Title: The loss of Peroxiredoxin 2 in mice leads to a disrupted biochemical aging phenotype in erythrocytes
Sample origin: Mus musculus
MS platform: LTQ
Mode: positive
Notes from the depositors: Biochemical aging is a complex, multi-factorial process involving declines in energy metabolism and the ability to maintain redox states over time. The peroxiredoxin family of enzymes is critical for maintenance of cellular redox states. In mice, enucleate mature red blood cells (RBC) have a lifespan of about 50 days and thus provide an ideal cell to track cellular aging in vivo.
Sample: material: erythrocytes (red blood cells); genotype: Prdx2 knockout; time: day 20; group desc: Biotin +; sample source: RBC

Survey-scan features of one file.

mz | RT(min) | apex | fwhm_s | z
473.1 | 2.45 | 6.3e3 | 3 | 1
468.1 | 2.45 | 3.7e4 | 2 | 1
387.8 | 2.46 | 5.9e3 | 11 | -
416.2 | 2.47 | 1.8e4 | 3 | -
165.0 | 2.48 | 2.3e4 | 24 | -
161.0 | 2.48 | 1.4e4 | 66 | -
264.1 | 2.48 | 8.2e3 | 7 | -
805.5 | 2.48 | 6.0e3 | 7 | 1
261.2 | 2.48 | 1.5e4 | 2 | -
283.2 | 2.48 | 1.3e4 | 12 | -
113.2 | 2.48 | 1.1e4 | 23 | -
242.1 | 2.48 | 1.0e4 | 6 | -
507.6 | 2.48 | 8.1e3 | 3 | 1
259.1 | 2.48 | 7.9e3 | 11 | -
326.4 | 2.48 | 6.7e3 | 6 | -
427.0 | 2.48 | 6.2e3 | 4 | -
300.1 | 2.49 | 5.7e4 | 2 | 1
188.1 | 2.49 | 3.2e4 | 3 | -
305.1 | 2.49 | 1.1e4 | 2 | -
206.1 | 2.50 | 5.0e4 | 2 | -
201.0 | 2.50 | 3.1e4 | 23 | -
314.1 | 2.50 | 2.2e4 | 2 | -
184.1 | 2.50 | 1.8e4 | 23 | -
315.0 | 2.50 | 1.2e4 | 3 | -
420.1 | 2.50 | 9.7e3 | 2 | 1
282.1 | 2.50 | 6.2e3 | 4 | -
317.2 | 2.50 | 5.9e3 | 5 | -
319.2 | 2.50 | 5.8e3 | 4 | -
411.3 | 2.50 | 2.6e4 | 12 | 1
160.1 | 2.52 | 1.4e4 | 23 | -
418.4 | 2.52 | 9.4e3 | 10 | -
312.4 | 2.53 | 9.6e3 | 2 | -
297.2 | 2.53 | 9.2e3 | 15 | -
474.1 | 2.53 | 2.0e4 | 1 | 1
417.3 | 2.55 | 2.3e4 | 21 | -
429.1 | 2.55 | 7.4e3 | 3 | -
441.8 | 2.56 | 8.3e3 | 4 | -
274.1 | 2.56 | 9.0e3 | 8 | -
249.1 | 2.56 | 7.9e3 | 3 | -
227.2 | 2.57 | 3.7e4 | 2 | -
179.1 | 2.57 | 2.5e4 | 6 | -
219.1 | 2.57 | 2.3e4 | 2 | -
284.2 | 2.57 | 1.9e4 | 3 | -
228.1 | 2.57 | 1.8e4 | 3 | -
411.9 | 2.57 | 1.7e4 | 8 | -
258.1 | 2.57 | 1.6e4 | 3 | -
275.0 | 2.57 | 9.6e3 | 2 | -
250.2 | 2.57 | 8.7e3 | 3 | -
369.3 | 2.58 | 1.1e4 | 14 | -
409.0 | 2.58 | 9.1e3 | 14 | -
269.1 | 2.59 | 1.0e4 | 4 | -
426.0 | 2.59 | 9.4e3 | 4 | -
252.1 | 2.59 | 7.3e3 | 12 | -
296.1 | 2.59 | 6.3e3 | 2 | -
192.1 | 2.59 | 4.1e4 | 2 | -
261.1 | 2.59 | 3.1e4 | 2 | 1
193.2 | 2.59 | 1.4e4 | 29 | -
221.1 | 2.59 | 1.3e4 | 4 | -
253.2 | 2.59 | 8.0e3 | 14 | -
359.0 | 2.60 | 5.4e4 | 1 | 1
171.1 | 2.60 | 4.7e4 | 11 | -
190.1 | 2.60 | 3.2e4 | 2 | -
300.0 | 2.60 | 2.2e4 | 2 | -
584.9 | 2.60 | 1.8e4 | 1 | 1
357.9 | 2.60 | 1.8e4 | 2 | -
229.1 | 2.60 | 1.6e4 | 6 | -
162.1 | 2.60 | 1.5e4 | 23 | -
278.3 | 2.60 | 1.2e4 | 5 | -
299.1 | 2.60 | 1.2e4 | 3 | -
401.3 | 2.60 | 1.1e4 | 13 | -
298.2 | 2.60 | 1.0e4 | 6 | -
805.3 | 2.60 | 6.7e3 | 7 | -
374.9 | 2.61 | 2.8e4 | 1 | 1
374.2 | 2.61 | 9.7e3 | 3 | -
303.0 | 2.61 | 8.4e3 | 6 | -
806.3 | 2.61 | 6.6e3 | 6 | -
216.1 | 2.61 | 3.1e4 | 6 | -
230.1 | 2.61 | 1.1e4 | 20 | -
601.1 | 2.61 | 9.5e3 | 3 | 1
318.1 | 2.61 | 9.2e3 | 1 | -
111.2 | 2.61 | 7.7e3 | 3 | -
723.1 | 2.61 | 6.0e3 | 2 | -
622.8 | 2.62 | 5.8e4 | 2 | 1
456.2 | 2.62 | 4.5e4 | 2 | -
609.0 | 2.62 | 4.4e4 | 2 | 1
574.9 | 2.62 | 4.3e4 | 2 | -
244.0 | 2.62 | 3.5e4 | 2 | -
600.6 | 2.62 | 2.4e4 | 2 | -
383.3 | 2.62 | 2.2e4 | 2 | -
431.1 | 2.62 | 2.2e4 | 2 | 1
423.1 | 2.62 | 1.8e4 | 2 | 1
413.2 | 2.62 | 1.8e4 | 2 | -
438.5 | 2.62 | 1.5e4 | 2 | 1
243.1 | 2.62 | 1.4e4 | 22 | -
595.8 | 2.62 | 1.2e4 | 3 | -
406.0 | 2.62 | 1.1e4 | 2 | -
596.8 | 2.62 | 8.9e3 | 3 | -
437.2 | 2.62 | 7.6e3 | 3 | -
307.0 | 2.62 | 7.5e3 | 2 | -
439.1 | 2.62 | 7.3e3 | 4 | -
311.1 | 2.62 | 6.9e3 | 9 | -
430.1 | 2.62 | 6.7e3 | 2 | -
461.0 | 2.62 | 6.3e3 | 3 | -
556.7 | 2.62 | 6.2e3 | 3 | -
245.0 | 2.63 | 4.9e4 | 3 | -
223.1 | 2.63 | 4.5e4 | 4 | -
422.1 | 2.63 | 3.6e4 | 2 | -
574.4 | 2.63 | 3.5e4 | 2 | -
774.6 | 2.63 | 2.8e4 | 2 | -
318.9 | 2.63 | 2.5e4 | 2 | 1
614.7 | 2.63 | 2.5e4 | 2 | 1
453.5 | 2.63 | 2.3e4 | 2 | -
406.8 | 2.63 | 2.1e4 | 3 | -
314.0 | 2.63 | 1.9e4 | 3 | -
381.9 | 2.63 | 1.4e4 | 2 | -
433.1 | 2.63 | 1.4e4 | 2 | -
454.8 | 2.63 | 1.3e4 | 2 | -
407.3 | 2.63 | 1.2e4 | 4 | -
568.6 | 2.63 | 1.1e4 | 1 | -
293.1 | 2.63 | 9.4e3 | 3 | -
434.1 | 2.63 | 9.3e3 | 2 | -
595.0 | 2.63 | 8.6e3 | 2 | -
573.1 | 2.63 | 8.4e3 | 2 | -
387.2 | 2.63 | 8.3e3 | 4 | -
664.0 | 2.63 | 7.8e3 | 4 | -
110.2 | 2.63 | 7.5e3 | 2 | -
326.2 | 2.63 | 6.3e3 | 7 | -
400.2 | 2.63 | 6.2e3 | 3 | -
507.9 | 2.63 | 6.1e3 | 3 | -
316.0 | 2.63 | 3.7e4 | 3 | 1
206.1 | 2.63 | 3.6e4 | 3 | -
301.9 | 2.63 | 2.7e4 | 3 | -
384.0 | 2.63 | 2.0e4 | 2 | -
287.0 | 2.63 | 1.7e4 | 3 | -
286.1 | 2.63 | 1.6e4 | 4 | -
304.0 | 2.63 | 9.8e3 | 7 | -
399.3 | 2.63 | 9.4e3 | 4 | -
425.1 | 2.63 | 7.7e3 | 2 | -
435.0 | 2.63 | 7.6e3 | 2 | -
427.1 | 2.63 | 7.4e3 | 5 | -
613.9 | 2.63 | 7.4e3 | 2 | -
398.1 | 2.63 | 7.2e3 | 5 | -
598.1 | 2.63 | 5.9e3 | 2 | -
279.0 | 2.64 | 3.6e4 | 54 | -
301.0 | 2.64 | 2.1e4 | 4 | -
115.2 | 2.64 | 1.8e4 | 19 | -
315.1 | 2.64 | 1.6e4 | 2 | -
313.0 | 2.64 | 1.5e4 | 5 | -
297.2 | 2.64 | 7.4e3 | 6 | -
285.1 | 2.65 | 1.1e4 | 19 | -
281.1 | 2.65 | 8.7e3 | 4 | -
288.0 | 2.65 | 7.6e3 | 5 | -
254.1 | 2.65 | 6.9e3 | 7 | -
479.3 | 2.65 | 6.5e3 | 4 | -
140.2 | 2.65 | 2.0e4 | 3 | -
192.1 | 2.65 | 1.7e4 | 6 | -
256.1 | 2.65 | 1.3e4 | 7 | -
259.1 | 2.65 | 8.0e3 | 6 | -
122.3 | 2.65 | 7.5e3 | 5 | -
160.1 | 2.66 | 1.4e4 | 5 | -
811.0 | 2.66 | 8.6e3 | 5 | -
113.2 | 2.66 | 6.1e3 | 6 | -
164.1 | 2.67 | 2.7e4 | 6 | -
268.1 | 2.67 | 2.3e4 | 3 | -
409.4 | 2.67 | 1.1e4 | 5 | -
329.0 | 2.67 | 8.9e3 | 4 | -
267.1 | 2.67 | 7.6e3 | 6 | -
411.5 | 2.67 | 3.6e4 | 11 | -
193.2 | 2.67 | 1.1e4 | 6 | -
295.1 | 2.67 | 1.1e4 | 4 | -
327.2 | 2.67 | 8.0e3 | 3 | -
253.2 | 2.67 | 7.8e3 | 6 | -
218.1 | 2.68 | 1.7e4 | 7 | -
278.4 | 2.68 | 1.2e4 | 5 | -
418.3 | 2.68 | 8.7e3 | 6 | -
273.1 | 2.68 | 7.9e3 | 18 | -
349.2 | 2.68 | 6.0e3 | 2 | -
258.1 | 2.69 | 2.2e4 | 2 | -
358.2 | 2.69 | 1.9e4 | 2 | 1
175.0 | 2.70 | 1.9e4 | 5 | -
357.3 | 2.70 | 1.5e4 | 2 | -
226.2 | 2.70 | 7.8e3 | 5 | -
173.1 | 2.70 | 3.8e4 | 6 | -
417.3 | 2.70 | 2.6e4 | 7 | -
409.0 | 2.70 | 9.3e3 | 2 | -
487.0 | 2.70 | 6.3e3 | 3 | 1
393.4 | 2.70 | 5.8e3 | 4 | -
121.2 | 2.71 | 2.8e4 | 5 | -
219.1 | 2.71 | 1.1e4 | 5 | -
237.2 | 2.71 | 7.4e3 | 5 | -
270.1 | 2.71 | 6.3e3 | 6 | -
209.1 | 2.72 | 3.0e4 | 3 | -
155.2 | 2.72 | 1.8e4 | 6 | -
156.1 | 2.72 | 1.8e4 | 2 | -
383.3 | 2.73 | 3.1e4 | 3 | -
231.1 | 2.73 | 2.0e4 | 6 | -
379.7 | 2.73 | 2.0e4 | 3 | 1
305.9 | 2.73 | 1.3e4 | 2 | -
312.2 | 2.73 | 1.0e4 | 5 | -
423.1 | 2.73 | 9.3e3 | 2 | -
